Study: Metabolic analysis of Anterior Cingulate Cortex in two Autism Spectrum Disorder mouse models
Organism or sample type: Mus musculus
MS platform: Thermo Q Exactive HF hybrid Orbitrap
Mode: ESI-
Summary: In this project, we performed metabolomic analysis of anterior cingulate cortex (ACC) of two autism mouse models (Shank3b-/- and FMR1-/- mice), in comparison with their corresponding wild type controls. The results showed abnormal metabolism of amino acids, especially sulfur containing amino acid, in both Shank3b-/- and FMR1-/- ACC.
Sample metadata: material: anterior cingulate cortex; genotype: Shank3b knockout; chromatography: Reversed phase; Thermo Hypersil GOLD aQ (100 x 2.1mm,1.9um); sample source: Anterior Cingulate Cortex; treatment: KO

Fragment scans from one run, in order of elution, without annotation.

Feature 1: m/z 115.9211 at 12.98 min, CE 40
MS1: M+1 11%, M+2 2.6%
115.9210 100
99.9261 41

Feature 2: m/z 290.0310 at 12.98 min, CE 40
290.0314 100
224.5463 28
137.0142 28
71.8205 27
50.3664 25
132.9783 25
267.6962 25

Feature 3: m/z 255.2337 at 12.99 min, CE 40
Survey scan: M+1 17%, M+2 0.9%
255.2338 100
218.9845 1

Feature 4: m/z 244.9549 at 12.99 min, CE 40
142.9253 100
244.9552 47
143.9252 7

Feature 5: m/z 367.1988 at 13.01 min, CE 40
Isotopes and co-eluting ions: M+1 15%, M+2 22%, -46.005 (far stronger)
302.2845 100
209.8505 63
298.9056 53
174.9246 47
85.9559 44
339.8102 43

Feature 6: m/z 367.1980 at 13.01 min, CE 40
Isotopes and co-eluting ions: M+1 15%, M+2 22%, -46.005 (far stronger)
302.3011 100
142.9261 75
187.2383 69
259.0546 63
226.1586 59
91.8968 59

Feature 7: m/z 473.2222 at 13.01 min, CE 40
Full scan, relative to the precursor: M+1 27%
59.0140 100
302.2976 58
395.0760 42
54.9431 41
77.8755 37

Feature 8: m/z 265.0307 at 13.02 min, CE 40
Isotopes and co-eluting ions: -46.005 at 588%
133.0096 100
265.0319 32
131.0144 19
221.0246 19
142.9259 8
247.0211 6
80.9496 4
56.0225 4

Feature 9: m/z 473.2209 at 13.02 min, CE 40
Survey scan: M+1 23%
59.0141 100
81.0500 61
161.5846 52
60.1560 52
69.2479 50
336.7982 49
53.8693 42
76.8158 41

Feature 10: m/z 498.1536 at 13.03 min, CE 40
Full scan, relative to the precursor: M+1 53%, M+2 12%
456.1436 100
396.1170 38
291.8479 38
262.0834 37
380.3191 37
359.0763 35
102.1416 34
313.3523 33

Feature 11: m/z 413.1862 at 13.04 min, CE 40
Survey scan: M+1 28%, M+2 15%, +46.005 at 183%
168.9635 100
154.9482 27
413.1811 9
186.9753 8
78.0569 7
97.0754 7

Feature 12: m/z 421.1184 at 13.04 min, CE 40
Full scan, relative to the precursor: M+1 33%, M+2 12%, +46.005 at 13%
421.1187 100
251.9227 33
351.6727 32
337.3822 29
302.2953 29
417.0576 27
237.8703 26
159.0253 21

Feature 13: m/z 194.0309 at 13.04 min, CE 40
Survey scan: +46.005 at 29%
130.0172 100
59.0140 100
131.0146 84
52.0455 70

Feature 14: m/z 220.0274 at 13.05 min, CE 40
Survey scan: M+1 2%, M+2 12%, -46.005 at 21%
220.0273 100
89.0027 9
88.0061 6
202.0172 3
143.9249 3
117.9294 3
202.8511 2
175.9525 2
176.0205 2
118.9257 2
177.0173 2
55.0066 2
87.0070 2
111.0868 1

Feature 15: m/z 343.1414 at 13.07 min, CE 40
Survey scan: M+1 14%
343.1406 100
142.9252 84
141.9293 58
177.9038 33
99.9266 27
302.2782 19
115.9214 17
325.2094 16
70.0043 15
174.9528 14
328.1246 14
173.9445 13
203.9316 13
131.8416 13
51.0037 12

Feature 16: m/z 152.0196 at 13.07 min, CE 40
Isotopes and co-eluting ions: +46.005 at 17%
132.0132 100
133.0096 45
152.0196 21
93.0095 9

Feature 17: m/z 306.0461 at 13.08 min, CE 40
288.0353 100
175.0210 82
174.0243 75
131.0145 28
306.0461 24
130.0180 15
262.0382 15
244.0293 11
289.0333 8
195.1476 8
149.1290 7
219.0284 6

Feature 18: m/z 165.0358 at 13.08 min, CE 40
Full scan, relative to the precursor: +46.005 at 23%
145.0297 100
120.9219 35
118.9248 34
73.0749 26
52.9103 24

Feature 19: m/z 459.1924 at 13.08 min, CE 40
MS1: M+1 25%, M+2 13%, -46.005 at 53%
154.9486 100
302.2924 73
317.8488 49
101.9240 44
343.9392 42
344.1101 41

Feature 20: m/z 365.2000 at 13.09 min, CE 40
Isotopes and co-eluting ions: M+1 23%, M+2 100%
302.3004 100
120.9775 99
64.3187 58
121.5519 57
235.3198 52

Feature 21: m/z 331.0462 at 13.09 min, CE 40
142.9255 100
331.0439 31
313.0382 23
168.0049 18
287.0395 17
270.0198 16
67.0705 13

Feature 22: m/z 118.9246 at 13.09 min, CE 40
118.9247 100
101.9244 4
99.9261 2
87.0035 1

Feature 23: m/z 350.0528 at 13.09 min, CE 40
219.0280 100
218.0312 61
332.0378 52
149.1281 50
78.0873 49

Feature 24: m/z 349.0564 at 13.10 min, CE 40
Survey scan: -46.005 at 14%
80.9655 100
304.9110 37
142.9261 29
302.2766 29
116.9468 28
293.9648 26
128.1039 24
73.0783 22
175.1030 21
98.1296 21

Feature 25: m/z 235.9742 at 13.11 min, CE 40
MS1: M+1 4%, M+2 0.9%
59.0140 100
191.9846 9
235.9740 5

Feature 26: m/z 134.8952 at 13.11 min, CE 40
134.8951 100
99.9262 6
117.9188 1
105.8573 1

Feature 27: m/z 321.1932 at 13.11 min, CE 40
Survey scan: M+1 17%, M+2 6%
321.1929 100
76.9703 50
303.1823 47
94.9809 10
150.9893 9
305.1618 8
287.1510 7
134.9942 5
74.9910 4
152.9687 3
304.1847 3
136.9734 3
93.0015 2

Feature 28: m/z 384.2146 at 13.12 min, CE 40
59.0141 100
302.3123 26
235.9742 24
302.2730 23
56.0210 12
224.9540 12
84.9544 11

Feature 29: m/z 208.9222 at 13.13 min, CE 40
178.9118 100
59.0138 24
208.9226 18
157.8097 12

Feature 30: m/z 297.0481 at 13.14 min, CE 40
297.0477 100
149.0103 69
264.9857 25
281.0169 10
275.0784 7
82.0070 6
164.1342 6

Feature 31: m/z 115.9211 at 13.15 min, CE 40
115.9210 100
99.9261 40

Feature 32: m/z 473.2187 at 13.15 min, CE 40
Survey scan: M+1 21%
149.1301 100
389.6782 94
258.0062 92
172.1442 91
53.0807 89
198.8923 84
60.0634 75

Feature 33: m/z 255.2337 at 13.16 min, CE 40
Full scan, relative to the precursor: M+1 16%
255.2338 100
202.1920 1

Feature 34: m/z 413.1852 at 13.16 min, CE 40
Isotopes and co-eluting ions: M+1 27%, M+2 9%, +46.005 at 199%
168.9635 100
154.9481 23
413.1845 15
59.0141 12
186.9737 8
283.3252 6
58.0223 6
161.1023 5
69.0350 5
302.3025 5

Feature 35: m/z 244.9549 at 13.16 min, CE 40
142.9254 100
244.9553 45
143.9256 8

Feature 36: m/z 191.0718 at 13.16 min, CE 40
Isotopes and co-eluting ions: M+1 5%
59.0141 100
148.9394 37
159.0447 36
134.0168 11

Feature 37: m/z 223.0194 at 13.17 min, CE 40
223.0226 100
89.0024 16
74.9912 10
214.9360 9

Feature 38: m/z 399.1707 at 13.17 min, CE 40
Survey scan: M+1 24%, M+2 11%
154.9479 100
399.1712 11
172.9582 7

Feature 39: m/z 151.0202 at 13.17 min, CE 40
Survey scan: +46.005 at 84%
131.0142 100
132.0136 27
136.0175 13
118.8999 7
85.8807 6
140.1225 6

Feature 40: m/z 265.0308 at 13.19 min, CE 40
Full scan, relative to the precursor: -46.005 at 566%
133.0095 100
265.0312 27
131.0144 21
221.0234 20
247.0205 9
142.9248 6

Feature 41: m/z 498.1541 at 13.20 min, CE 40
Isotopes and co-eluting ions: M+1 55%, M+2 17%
456.1421 100
302.2931 64
438.1287 44
439.8911 32
412.1529 29
243.9265 28
213.8375 28
396.1245 28
129.9085 28
177.0782 25
211.0272 24

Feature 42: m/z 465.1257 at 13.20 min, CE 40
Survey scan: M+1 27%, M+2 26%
116.9284 100
73.1981 76
63.0881 75
95.2662 70
71.0552 63
66.3689 59

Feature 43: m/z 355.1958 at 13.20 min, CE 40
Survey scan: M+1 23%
355.1960 100
183.0127 44
302.2896 9
101.1409 5
193.8270 5
243.2796 5
71.8985 4

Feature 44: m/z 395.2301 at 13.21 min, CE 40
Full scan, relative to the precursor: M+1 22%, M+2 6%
59.0141 100
127.1265 8
306.0906 7
58.9186 7

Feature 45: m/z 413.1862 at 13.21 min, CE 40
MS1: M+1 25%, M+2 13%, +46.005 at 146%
168.9636 100
154.9479 22
413.1854 14
186.9735 9
240.1766 6
381.1618 5
59.0140 4
265.8992 4

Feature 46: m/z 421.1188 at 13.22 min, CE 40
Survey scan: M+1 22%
421.1189 100
251.9240 22
302.2783 20
233.9109 18

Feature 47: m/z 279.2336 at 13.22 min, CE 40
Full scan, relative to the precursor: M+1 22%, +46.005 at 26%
54.1732 100

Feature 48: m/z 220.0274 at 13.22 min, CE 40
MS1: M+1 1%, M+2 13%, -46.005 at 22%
220.0272 100
89.0026 11
88.0061 4
143.9254 3
87.0065 3
176.0198 2
202.0162 2
202.8519 2
117.9290 2

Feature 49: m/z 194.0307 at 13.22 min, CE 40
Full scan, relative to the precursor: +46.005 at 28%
130.0180 100
74.4037 83
74.1950 78
66.7574 70

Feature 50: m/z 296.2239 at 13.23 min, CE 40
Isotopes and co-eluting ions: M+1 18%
296.2261 100
97.0174 20
249.9961 19
96.0093 17

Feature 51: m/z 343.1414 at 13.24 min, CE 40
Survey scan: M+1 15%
343.1400 100
142.9256 63
302.2964 51
177.9041 41
99.9264 35
141.9291 33
115.9213 15
176.8957 11
174.9541 11
155.1719 10
92.0604 10
52.0635 10
177.9741 9

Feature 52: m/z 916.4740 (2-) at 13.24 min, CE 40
916.4734 100
290.0909 30
596.1372 30
445.4535 29
772.1550 29
313.8764 28
1410.5415 28
212.3887 27
177.6077 25
192.1775 22

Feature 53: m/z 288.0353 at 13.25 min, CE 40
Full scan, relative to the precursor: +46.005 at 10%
288.0354 100
142.9250 19
226.2012 10
264.7289 9

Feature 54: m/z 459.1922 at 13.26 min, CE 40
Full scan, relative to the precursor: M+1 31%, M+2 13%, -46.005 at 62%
154.9483 100
302.2896 48
399.1730 35
79.0192 30
209.9033 29
299.9706 29

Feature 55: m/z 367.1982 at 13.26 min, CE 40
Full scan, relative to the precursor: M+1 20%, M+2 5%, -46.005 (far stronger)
302.3052 100
142.9253 95
135.3444 72
60.4566 58
272.6579 57
61.5609 52
171.4473 52
302.2686 52
76.7430 51
146.6137 49
51.7904 47

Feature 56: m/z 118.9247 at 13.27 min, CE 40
118.9246 100
101.9241 4
99.9259 2
102.9300 1

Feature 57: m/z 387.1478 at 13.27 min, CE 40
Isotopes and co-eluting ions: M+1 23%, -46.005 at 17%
116.9289 100
220.2647 28
343.1389 27
149.1254 25
101.1372 24
106.1086 23
214.9511 22
87.0059 22
210.8793 22
129.9060 19

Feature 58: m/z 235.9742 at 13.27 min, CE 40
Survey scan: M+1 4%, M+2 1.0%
59.0140 100
191.9845 7
235.9741 5

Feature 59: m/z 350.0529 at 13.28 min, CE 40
218.0314 100
282.8799 52
51.5293 47
119.2459 43
163.4749 42
316.0612 42
147.6559 40
177.6564 39
58.7539 35

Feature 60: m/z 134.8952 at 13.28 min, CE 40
134.8951 100
99.9262 6
117.9191 1
85.8779 1
